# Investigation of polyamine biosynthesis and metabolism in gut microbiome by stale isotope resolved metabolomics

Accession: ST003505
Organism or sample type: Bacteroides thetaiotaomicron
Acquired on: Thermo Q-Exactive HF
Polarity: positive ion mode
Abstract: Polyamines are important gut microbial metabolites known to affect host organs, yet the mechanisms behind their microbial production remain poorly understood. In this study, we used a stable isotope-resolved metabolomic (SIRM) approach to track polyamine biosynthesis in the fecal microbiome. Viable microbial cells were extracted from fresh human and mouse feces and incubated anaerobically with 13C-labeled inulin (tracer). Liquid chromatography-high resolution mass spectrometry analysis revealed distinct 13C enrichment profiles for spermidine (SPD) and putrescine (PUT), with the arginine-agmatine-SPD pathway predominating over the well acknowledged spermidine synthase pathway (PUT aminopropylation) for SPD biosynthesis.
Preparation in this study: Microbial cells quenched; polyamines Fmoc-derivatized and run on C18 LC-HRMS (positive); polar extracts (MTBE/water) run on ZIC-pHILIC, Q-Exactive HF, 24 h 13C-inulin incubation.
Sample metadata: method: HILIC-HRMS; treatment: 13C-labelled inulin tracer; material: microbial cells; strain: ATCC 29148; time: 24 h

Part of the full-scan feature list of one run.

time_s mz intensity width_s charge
157 112.0873 3.9e5 35 -
157 312.3261 3.4e5 55 -
158 391.7456 3.8e5 15 -
158 166.0534 3.1e5 26 -
159 131.0817 5.9e5 53 -
159 376.3257 4.9e5 31 -
159 295.1955 3.3e5 8 -
159 654.3320 2.7e5 31 -
159 388.3170 2.5e5 48 -
159 338.6958 2.3e5 9 -
159 328.3406 6.7e5 35 -
159 462.5400 2.8e5 7 -
159 370.2336 2.6e5 11 -
159 357.7162 2.5e5 38 -
159 290.5910 2.2e5 5 -
160 242.1751 3.3e5 43 -
160 313.3973 2.5e5 4 -
161 320.7001 2.5e5 11 -
163 375.3219 2.3e6 47 -
163 324.2171 1.2e6 49 -
163 461.2730 1.0e6 40 1
163 432.3880 8.2e5 47 1
163 273.2537 5.8e5 63 1
163 300.7005 4.8e5 38 -
163 320.9511 3.0e5 35 -
163 183.1130 2.1e5 40 -
163 403.3534 2.0e5 41 -
164 301.3215 4.5e5 38 -
164 292.1922 4.3e5 23 -
164 709.5146 2.1e5 53 -
165 278.1858 1.4e6 62 2
165 381.3840 7.8e5 36 -
165 385.4058 6.0e5 33 -
165 265.1961 2.5e5 56 -
165 269.1244 2.0e5 7 -
165 359.3157 1.7e6 58 -
165 245.1284 1.4e6 55 -
165 325.3214 6.6e5 34 -
165 411.4312 3.2e5 47 -
165 216.1960 3.1e5 36 -
